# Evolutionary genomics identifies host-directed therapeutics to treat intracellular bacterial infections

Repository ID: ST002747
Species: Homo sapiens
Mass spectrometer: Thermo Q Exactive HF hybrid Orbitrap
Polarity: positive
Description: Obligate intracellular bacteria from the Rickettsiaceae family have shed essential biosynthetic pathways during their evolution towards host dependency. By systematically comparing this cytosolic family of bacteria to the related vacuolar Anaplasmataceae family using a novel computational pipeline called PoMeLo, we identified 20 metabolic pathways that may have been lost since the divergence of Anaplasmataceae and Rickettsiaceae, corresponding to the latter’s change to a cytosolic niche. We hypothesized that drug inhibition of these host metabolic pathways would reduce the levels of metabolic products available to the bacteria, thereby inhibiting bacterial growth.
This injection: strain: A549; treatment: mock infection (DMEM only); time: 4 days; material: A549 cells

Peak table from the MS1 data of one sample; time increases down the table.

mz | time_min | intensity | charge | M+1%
724.6816 | 9.42 | 2.8e6 | 1 | 55
1404.9910 | 9.43 | 9.1e6 | 1 | 86
901.8055 | 9.43 | 1.3e6 | - | -
750.6974 | 9.44 | 6.6e6 | 1 | 52
976.8333 | 9.44 | 3.6e6 | 1 | 70
1409.9435 | 9.44 | 1.6e6 | 1 | 77
934.7781 | 9.44 | 9.8e5 | 1 | 51
1494.0264 | 9.44 | 9.1e5 | - | -
1473.9755 | 9.45 | 9.0e5 | - | -
897.6940 | 9.47 | 3.3e6 | 1 | 64
921.7742 | 9.47 | 2.2e6 | - | -
821.6635 | 9.47 | 1.4e6 | 1 | 56
755.6524 | 9.47 | 1.1e6 | 1 | 66
948.8021 | 9.47 | 1.1e6 | 1 | 73
1474.9807 | 9.47 | 7.6e5 | 1 | 63
962.8176 | 9.48 | 2.7e6 | 1 | 65
978.8406 | 9.48 | 1.0e6 | 1 | 24
847.6784 | 9.49 | 1.1e6 | - | -
967.8236 | 9.51 | 1.6e6 | 1 | 30
1435.9599 | 9.51 | 8.7e5 | 1 | 87
1431.0064 | 9.52 | 7.1e6 | 1 | 92
895.7411 | 9.52 | 4.8e6 | 1 | 32
901.6471 | 9.52 | 2.3e6 | 1 | 60
781.6136 | 9.52 | 8.7e5 | - | -
1413.9789 | 9.52 | 8.3e5 | 1 | 81
923.7084 | 9.52 | 8.1e5 | - | -
907.7262 | 9.53 | 4.0e6 | - | -
923.7593 | 9.53 | 2.9e6 | 1 | 40
220.1819 | 9.53 | 2.8e6 | 2 | 24
1495.0373 | 9.53 | 1.9e6 | - | -
220.4327 | 9.53 | 1.8e6 | - | -
886.7611 | 9.53 | 1.5e6 | 1 | 49
535.3787 | 9.53 | 1.3e6 | - | -
467.3157 | 9.53 | 1.2e6 | 1 | 44
577.4252 | 9.53 | 9.0e5 | 1 | 49
523.3787 | 9.53 | 8.3e5 | - | -
455.3154 | 9.53 | 7.6e5 | - | -
936.7806 | 9.54 | 6.2e6 | 1 | 71
220.4257 | 9.54 | 1.8e6 | - | -
603.4409 | 9.54 | 1.2e6 | 1 | 52
